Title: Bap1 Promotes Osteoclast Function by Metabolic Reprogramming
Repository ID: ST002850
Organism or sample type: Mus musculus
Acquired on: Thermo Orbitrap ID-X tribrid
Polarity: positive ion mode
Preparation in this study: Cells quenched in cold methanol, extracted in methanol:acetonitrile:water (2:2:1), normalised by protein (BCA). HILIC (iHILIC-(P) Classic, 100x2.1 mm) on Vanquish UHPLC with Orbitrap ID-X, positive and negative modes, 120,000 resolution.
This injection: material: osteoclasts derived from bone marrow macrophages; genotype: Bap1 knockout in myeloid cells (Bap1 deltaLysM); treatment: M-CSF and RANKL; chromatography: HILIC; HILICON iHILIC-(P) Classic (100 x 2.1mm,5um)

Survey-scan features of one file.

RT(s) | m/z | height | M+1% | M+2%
475 | 715.938 | 1.8e4 | - | -
475 | 834.926 | 1.7e4 | - | -
475 | 715.794 | 1.5e4 | - | -
475 | 305.146 | 1.1e4 | - | -
475 | 716.080 | 8.5e3 | - | -
475 | 114.055 | 6.3e3 | - | -
475 | 128.107 | 5.0e3 | - | -
475 | 124.051 | 3.6e3 | - | -
477 | 948.464 | 7.3e4 | - | -
477 | 715.508 | 3.4e4 | - | -
477 | 715.651 | 2.6e4 | - | -
477 | 684.256 | 2.5e4 | - | -
477 | 239.139 | 1.4e4 | - | -
477 | 215.128 | 4.5e3 | - | -
479 | 74.096 | 1.2e5 | - | -
479 | 590.090 | 6.0e4 | 17 | -
479 | 444.032 | 3.6e4 | - | -
479 | 484.277 | 3.3e4 | 31 | -
479 | 766.064 | 2.6e4 | - | -
479 | 715.364 | 2.1e4 | - | -
479 | 426.007 | 2.0e4 | - | -
479 | 276.196 | 1.8e4 | - | -
479 | 141.113 | 1.7e4 | - | -
479 | 713.647 | 1.2e4 | - | -
479 | 440.763 | 1.2e4 | - | -
479 | 214.099 | 7.3e3 | - | -
479 | 97.040 | 6.4e3 | - | -
479 | 297.242 | 5.2e3 | - | -
479 | 243.140 | 4.1e3 | - | -
479 | 689.211 | 3.6e3 | - | -
481 | 290.146 | 1.4e5 | 11 | -
481 | 258.110 | 8.7e4 | - | -
481 | 262.140 | 6.3e4 | 10 | -
481 | 277.103 | 3.4e4 | - | -
481 | 148.060 | 2.2e4 | - | -
481 | 259.092 | 1.9e4 | - | -
481 | 693.197 | 1.7e4 | - | -
481 | 174.077 | 1.7e4 | - | -
481 | 713.934 | 1.6e4 | - | -
481 | 337.172 | 1.4e4 | - | -
481 | 833.089 | 1.3e4 | - | -
481 | 320.109 | 1.1e4 | - | -
481 | 237.911 | 5.7e3 | - | -
483 | 200.176 | 4.4e4 | - | -
483 | 234.077 | 3.9e4 | - | -
483 | 706.083 | 2.0e4 | - | -
483 | 714.077 | 1.7e4 | - | -
483 | 832.588 | 1.2e4 | 112 | -
483 | 823.595 | 9.4e3 | 122 | -
483 | 128.118 | 8.4e3 | - | -
483 | 109.101 | 7.0e3 | - | -
483 | 309.138 | 5.3e3 | - | -
483 | 173.082 | 4.8e3 | - | -
485 | 171.113 | 1.2e5 | - | -
485 | 104.071 | 7.1e4 | - | -
485 | 263.087 | 6.1e4 | - | -
485 | 245.077 | 3.6e4 | - | -
485 | 796.907 | 3.3e4 | 104 | -
485 | 173.479 | 2.6e4 | - | -
485 | 711.127 | 2.4e4 | - | -
485 | 309.166 | 2.0e4 | - | -
485 | 832.755 | 1.9e4 | 57 | -
485 | 706.512 | 1.9e4 | - | -
485 | 106.052 | 1.6e4 | - | -
485 | 618.073 | 1.6e4 | - | -
485 | 428.037 | 1.5e4 | - | -
485 | 778.134 | 1.5e4 | - | -
485 | 714.221 | 1.4e4 | - | -
485 | 713.792 | 1.3e4 | - | -
485 | 91.054 | 1.3e4 | - | -
485 | 399.144 | 7.0e3 | - | -
485 | 150.103 | 4.1e3 | - | -
487 | 249.072 | 9.4e4 | 13 | -
487 | 111.092 | 3.1e4 | - | -
487 | 706.226 | 2.6e4 | - | -
487 | 618.198 | 2.4e4 | - | -
487 | 617.948 | 2.4e4 | - | -
487 | 617.698 | 1.9e4 | - | -
487 | 705.940 | 1.8e4 | - | -
487 | 651.115 | 1.5e4 | - | -
487 | 68.350 | 1.4e4 | - | -
487 | 365.207 | 1.1e4 | - | -
487 | 823.429 | 1.0e4 | 235 | -
487 | 306.093 | 9.6e3 | - | -
487 | 161.082 | 9.6e3 | - | -
487 | 344.228 | 7.6e3 | - | -
487 | 212.128 | 7.2e3 | - | -
487 | 158.165 | 6.6e3 | - | -
487 | 143.118 | 6.0e3 | - | -
487 | 186.124 | 5.9e3 | - | -
487 | 276.155 | 5.8e3 | - | -
487 | 87.067 | 5.4e3 | - | -
487 | 405.200 | 4.7e3 | - | -
487 | 199.108 | 4.6e3 | - | -
487 | 212.164 | 4.0e3 | - | -
488 | 484.117 | 5.7e4 | 10 | -
488 | 68.240 | 4.8e4 | - | -
488 | 68.241 | 4.6e4 | - | -
488 | 194.085 | 4.5e4 | - | -
488 | 669.079 | 3.7e4 | - | -
488 | 919.235 | 2.7e4 | 44 | -
488 | 112.087 | 2.1e4 | - | -
488 | 153.289 | 1.9e4 | - | -
488 | 153.291 | 1.7e4 | - | -
488 | 671.075 | 1.7e4 | - | -
488 | 308.081 | 1.6e4 | - | -
488 | 68.351 | 1.4e4 | - | -
488 | 617.822 | 1.4e4 | 59 | -
488 | 146.165 | 1.1e4 | - | -
488 | 383.218 | 1.0e4 | - | -
488 | 433.255 | 7.4e3 | - | -
488 | 269.211 | 5.8e3 | - | -
488 | 318.191 | 4.9e3 | - | -
488 | 300.202 | 4.7e3 | - | -
490 | 556.138 | 3.9e4 | 27 | -
490 | 118.065 | 1.8e4 | - | -
490 | 397.262 | 1.4e4 | - | -
490 | 316.162 | 1.3e4 | - | -
490 | 101.107 | 1.1e4 | - | -
490 | 212.101 | 9.7e3 | - | -
490 | 113.107 | 6.8e3 | - | -
490 | 250.051 | 6.2e3 | - | -
490 | 313.176 | 5.8e3 | - | -
490 | 173.128 | 5.2e3 | - | -
490 | 228.159 | 4.8e3 | - | -
492 | 789.123 | 6.7e4 | 33 | -
492 | 351.225 | 1.3e4 | - | -
492 | 353.211 | 1.2e4 | - | -
492 | 822.760 | 1.2e4 | 76 | -
492 | 657.123 | 8.8e3 | - | -
492 | 199.181 | 6.9e3 | - | -
492 | 215.139 | 5.8e3 | - | -
492 | 262.238 | 5.1e3 | - | -
492 | 146.027 | 4.2e3 | - | -
494 | 102.128 | 1.3e5 | - | -
494 | 74.097 | 8.2e4 | - | -
494 | 124.087 | 6.7e4 | - | -
494 | 84.081 | 3.0e4 | - | -
494 | 378.058 | 1.6e4 | - | -
494 | 168.150 | 1.3e4 | - | -
494 | 110.096 | 9.9e3 | - | -
494 | 114.103 | 6.8e3 | - | -
494 | 72.044 | 4.0e3 | - | -
496 | 612.128 | 2.2e4 | - | -
496 | 222.149 | 1.6e4 | - | -
496 | 169.134 | 1.5e4 | - | -
498 | 279.686 | 3.1e4 | - | -
498 | 825.419 | 1.7e4 | - | -
498 | 155.118 | 1.4e4 | - | -
498 | 133.063 | 1.2e4 | - | -
498 | 302.146 | 1.1e4 | - | -
498 | 113.060 | 6.1e3 | - | -
499 | 709.648 | 1.5e5 | 37 | -
499 | 621.193 | 1.1e5 | 37 | -
499 | 710.507 | 1.1e5 | - | -
499 | 621.319 | 8.7e4 | - | -
499 | 621.444 | 8.5e4 | - | -
499 | 171.113 | 8.5e4 | - | -
499 | 621.570 | 7.7e4 | - | -
499 | 827.755 | 7.6e4 | 75 | -
499 | 641.154 | 6.1e4 | 37 | -
499 | 621.068 | 4.8e4 | 17 | -
499 | 993.504 | 4.6e4 | - | -
499 | 993.705 | 4.2e4 | - | -
499 | 256.030 | 4.0e4 | - | -
499 | 194.085 | 3.4e4 | - | -
499 | 993.305 | 3.3e4 | 54 | -
499 | 621.820 | 3.2e4 | - | -
499 | 621.945 | 2.7e4 | - | -
499 | 707.931 | 1.4e4 | - | -
499 | 825.254 | 9.9e3 | - | -
499 | 703.500 | 9.2e3 | - | -
499 | 289.980 | 8.7e3 | - | -
499 | 857.583 | 8.3e3 | - | -
499 | 165.051 | 7.6e3 | - | -
499 | 78.897 | 5.7e3 | - | -
501 | 375.224 | 4.9e4 | 16 | -
501 | 993.905 | 2.4e4 | - | -
501 | 274.041 | 1.6e4 | - | -
501 | 285.125 | 1.1e4 | - | -
501 | 390.968 | 1.1e4 | - | -
501 | 699.501 | 1.0e4 | - | -
501 | 236.998 | 6.9e3 | - | -
501 | 705.647 | 6.1e3 | - | -
503 | 132.077 | 5.9e4 | - | -
503 | 606.085 | 3.4e4 | - | -
503 | 188.116 | 2.1e4 | - | -
503 | 993.103 | 2.0e4 | 96 | -
503 | 104.098 | 1.0e4 | - | -
503 | 213.095 | 7.5e3 | - | -
503 | 101.060 | 7.4e3 | - | -
503 | 703.790 | 7.1e3 | - | -
503 | 99.044 | 5.9e3 | - | -
503 | 146.118 | 4.6e3 | - | -
505 | 444.032 | 1.3e5 | 9 | -
505 | 575.133 | 4.3e4 | - | -
505 | 712.505 | 2.6e4 | - | -
505 | 830.754 | 2.5e4 | 107 | -
505 | 830.588 | 2.3e4 | 129 | -
505 | 392.552 | 1.3e4 | - | -
